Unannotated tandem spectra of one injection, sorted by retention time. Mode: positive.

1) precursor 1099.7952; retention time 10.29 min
strong (>30%): 195.0358 905.7433 1099.7894
medium (5-30%): 872.7764 904.7378
weak (<5%): 903.7443

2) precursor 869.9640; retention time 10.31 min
strong (>30%): 572.5764
medium (5-30%): 250.2542 570.5602 573.4857 577.5400 597.5013 599.5112 811.5862 852.7106 852.8225

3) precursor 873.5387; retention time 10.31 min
strong (>30%): 573.4883 574.4916 575.5024 576.5053 578.5222 599.5031 600.5062 602.5222 856.7462
medium (5-30%): 577.5186

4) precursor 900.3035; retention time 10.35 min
strong (>30%): 599.5031 600.5075 601.5162 602.5229 603.5293 882.7610
medium (5-30%): 604.5380 626.5221 883.7639 900.3098

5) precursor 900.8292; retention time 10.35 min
strong (>30%): 600.5066 601.5117 602.5219 603.5259 883.7654
medium (5-30%): 577.5095 599.5010 604.5370 605.5406 627.5259

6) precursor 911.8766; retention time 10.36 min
strong (>30%): 589.5178 590.5191 893.8444 894.7653
medium (5-30%): 592.5413 612.5096 613.6125 614.5215 624.5049 631.6210

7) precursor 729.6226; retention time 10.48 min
strong (>30%): 729.6226
medium (5-30%): 59.0622 184.0716
weak (<5%): 184.0861 711.3768 712.4726

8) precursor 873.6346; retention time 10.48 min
strong (>30%): 575.5017 576.5057 599.5016 600.5043 601.5195 856.7431
medium (5-30%): 552.5043 574.4926 577.5167 602.5178

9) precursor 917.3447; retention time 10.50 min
strong (>30%): 612.8843 613.8920 917.3431
medium (5-30%): 611.8795 614.8959

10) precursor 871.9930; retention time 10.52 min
strong (>30%): 537.4875 572.5805 574.5934 575.5063 577.5170
medium (5-30%): 549.4899 563.5043 573.5071 601.5179 854.8233

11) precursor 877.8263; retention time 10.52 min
strong (>30%): 576.5059 577.5119 578.5165 579.5261 580.5292 602.5215 603.5264 604.5292
medium (5-30%): 575.5046 860.7692

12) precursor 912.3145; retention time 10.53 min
strong (>30%): 912.3146
medium (5-30%): 591.5330 601.5167 603.5312 607.8519 608.8599 609.8653 610.8704 611.8763 894.8646

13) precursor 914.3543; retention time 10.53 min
strong (>30%): 609.8676 610.8745 611.8782 612.8851
medium (5-30%): 608.8583 613.8911
weak (<5%): 896.8662

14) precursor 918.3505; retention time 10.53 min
strong (>30%): 613.8907 918.3505
medium (5-30%): 612.8859 614.8972

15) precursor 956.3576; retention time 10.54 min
strong (>30%): 956.3616
medium (5-30%): 59.0625
weak (<5%): 100.1134 673.5336 762.5797 762.6069 938.8743 939.8619 939.8865 953.3298

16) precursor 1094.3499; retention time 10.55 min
strong (>30%): 195.0352 1094.3529
medium (5-30%): 237.0803 999.7874
weak (<5%): 1029.8281

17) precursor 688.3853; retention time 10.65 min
strong (>30%): 369.3495
medium (5-30%): 149.1304 195.0361 670.4688 688.3877

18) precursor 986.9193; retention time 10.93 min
strong (>30%): 986.9082
medium (5-30%): 338.3428 369.3527 687.5806 969.8420
weak (<5%): 100.1130 349.3014 701.5496 969.6336 969.7303

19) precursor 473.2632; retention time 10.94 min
strong (>30%): 195.0360 237.0827 473.2650
medium (5-30%): 59.0626 116.9691 279.0916

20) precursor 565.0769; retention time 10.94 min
strong (>30%): 371.0535
medium (5-30%): 195.0362 329.0095 565.0773

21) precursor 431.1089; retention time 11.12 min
strong (>30%): 195.0357 237.0827
medium (5-30%): 116.9676 431.1106

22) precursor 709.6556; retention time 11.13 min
strong (>30%): 59.0639 709.6629
medium (5-30%): 195.0346 237.0848 383.3477 473.2472 656.4195 691.3423 691.6744 691.7189

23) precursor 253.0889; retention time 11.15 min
strong (>30%): 59.0631 116.9682 195.0361
medium (5-30%): 134.9785 253.0895

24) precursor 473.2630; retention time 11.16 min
strong (>30%): 195.0352 237.0823 473.2640
medium (5-30%): 59.0628 116.9676 279.0912
weak (<5%): 134.9774

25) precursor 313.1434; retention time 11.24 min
strong (>30%): 91.0551 149.0218 313.1417
medium (5-30%): 59.0619 105.0297 205.0884 269.0359 296.1885
weak (<5%): 222.1247 296.2161

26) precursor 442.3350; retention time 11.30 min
strong (>30%): 384.2371 425.3107 442.3351
medium (5-30%): 59.0512 117.0902 175.1311 233.1737 382.1929 407.2375 425.3659

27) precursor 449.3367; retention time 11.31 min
strong (>30%): 59.0626 195.0358 449.3415
medium (5-30%): 197.0406 254.9745 255.0879 369.3006 388.9300 414.3042 432.2900

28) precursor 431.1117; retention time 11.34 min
strong (>30%): 195.0353 237.0825
medium (5-30%): 116.9678 431.1119

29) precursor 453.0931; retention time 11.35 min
strong (>30%): 217.0179 259.0641 453.0920
weak (<5%): 195.0356

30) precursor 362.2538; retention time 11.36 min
strong (>30%): 251.2024 308.2244 326.2337 344.2464 362.2575
medium (5-30%): 76.0414 81.0700 215.1814 233.1934 327.2384

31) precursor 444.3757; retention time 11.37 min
strong (>30%): 59.0630 444.3799
medium (5-30%): 250.1768 364.3403 384.1889 384.2148 427.3167 427.3609
weak (<5%): 427.2735 427.3961

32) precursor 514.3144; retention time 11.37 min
strong (>30%): 514.3198
medium (5-30%): 100.1123 119.0871 415.2250 456.3502 497.4667
weak (<5%): 129.0539 297.2435 415.2042 496.3303

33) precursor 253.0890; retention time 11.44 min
strong (>30%): 59.0630 116.9681 195.0362
medium (5-30%): 134.9784 253.0893

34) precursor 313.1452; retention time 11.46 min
strong (>30%): 91.0555 149.0228 205.0885 313.1444
medium (5-30%): 65.0442 252.9868 269.0340 277.2141 296.1924 296.2643

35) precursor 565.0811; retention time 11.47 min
strong (>30%): 371.0537
medium (5-30%): 195.0352 310.9949 329.0083
weak (<5%): 353.0483

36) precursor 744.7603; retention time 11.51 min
strong (>30%): 447.4891 727.7341 744.7500
medium (5-30%): 97.1028 184.0721 279.2237 464.5126
weak (<5%): 69.0710 111.1169 293.2463

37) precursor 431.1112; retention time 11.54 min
strong (>30%): 195.0360 237.0831
medium (5-30%): 116.9680 431.1120

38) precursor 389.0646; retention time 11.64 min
strong (>30%): 195.0359
medium (5-30%): 116.9681 371.0549 389.0651

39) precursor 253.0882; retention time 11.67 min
strong (>30%): 59.0633 116.9684 195.0361
medium (5-30%): 134.9787 253.0890

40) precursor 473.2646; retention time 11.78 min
strong (>30%): 473.2641
medium (5-30%): 59.0628 116.9679 195.0353 237.0828 279.0929
weak (<5%): 412.9622

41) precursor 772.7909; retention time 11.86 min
strong (>30%): 475.5240 755.7618 772.7888
medium (5-30%): 184.0721 643.6373
weak (<5%): 279.2293 298.2749 492.5470 571.6161

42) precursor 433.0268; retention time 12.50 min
strong (>30%): 119.0857 238.9991 239.0888 416.2148
medium (5-30%): 120.0896 135.0807 136.0840 195.0359 217.0185 433.0304

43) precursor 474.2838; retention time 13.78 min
strong (>30%): 439.3224
medium (5-30%): 59.0626 116.9678 195.0360 196.0386 237.0835 238.0874 280.0984 353.2490 457.3216

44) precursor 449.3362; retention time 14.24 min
strong (>30%): 59.0633 195.0363 254.9756
medium (5-30%): 116.9681 196.0396 197.0396 253.0928 254.0926 255.0951 255.1261

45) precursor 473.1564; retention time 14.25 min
strong (>30%): 59.0628 195.0360 237.0826
medium (5-30%): 116.9678 279.0914 412.9700 473.1614
weak (<5%): 308.9576

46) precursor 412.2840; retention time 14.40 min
strong (>30%): 217.0178 218.0213
medium (5-30%): 195.0360 232.9833 293.0042 310.9759 352.0433 395.2642
weak (<5%): 87.0452 371.1613

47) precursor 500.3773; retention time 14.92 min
strong (>30%): 483.3521 500.3764
medium (5-30%): 117.0899 175.1322
weak (<5%): 59.0508 195.0366 233.1758 440.1681 464.1712 483.4364

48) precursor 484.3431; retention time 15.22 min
strong (>30%): 467.3206 484.3464
medium (5-30%): 101.0604 422.1791
weak (<5%): 59.0618 195.0319 217.0155 217.1439 323.2302 467.2793

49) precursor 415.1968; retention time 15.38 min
strong (>30%): 119.0855
medium (5-30%): 195.0354 217.0187 221.0898 232.9815 295.1932 332.9602 355.0171 356.1716 398.3086

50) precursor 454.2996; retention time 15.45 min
strong (>30%): 259.0658 260.0686 454.3017
medium (5-30%): 101.0603 217.0160 218.0225 335.0450 394.1518 409.2863 413.2671

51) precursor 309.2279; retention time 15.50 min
strong (>30%): 195.0367 309.2289
medium (5-30%): 59.0533 59.0671 116.9704 189.0082 196.0389 226.9923 227.0424 291.9635

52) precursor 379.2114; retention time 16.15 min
strong (>30%): 217.0179 326.2325 362.2538
medium (5-30%): 215.1801 233.1897 251.2001 280.2261 308.2213 344.2430
weak (<5%): 76.0409

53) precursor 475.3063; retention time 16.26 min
strong (>30%): 307.1112 363.1734 414.9594 419.2323 440.3227
medium (5-30%): 195.0352 239.0882 259.0640 295.1934 332.9555

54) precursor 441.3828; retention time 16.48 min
strong (>30%): 59.0633 195.0366 337.0096 364.1966 378.1858 381.0127 383.3098 424.2526
medium (5-30%): 217.0160 359.2379

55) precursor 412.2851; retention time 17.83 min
strong (>30%): 217.0175 218.0207 310.9771 395.2617 412.2852
medium (5-30%): 87.0454 232.9829 274.9365 293.0047 353.9336

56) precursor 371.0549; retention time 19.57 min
strong (>30%): 59.0621 116.9691 195.0349 232.9835 310.9769 371.0537
medium (5-30%): 268.2617 293.0045

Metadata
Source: Homo sapiens
Study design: Serum from breast cancer patients was profiled by untargeted metabolomics and lipidomics before and after 3 months of aromatase inhibitor therapy. Half of the patients stopped treatment within 6 months because of arthralgia; the other half stayed on therapy for at least 24 months without significant arthralgia. The aim is to find the effects of therapy and profile changes linked to symptoms.
Material: serum
Method: positive mode
Time: 3 months
Treatment: aromatase inhibitor therapy
Clinical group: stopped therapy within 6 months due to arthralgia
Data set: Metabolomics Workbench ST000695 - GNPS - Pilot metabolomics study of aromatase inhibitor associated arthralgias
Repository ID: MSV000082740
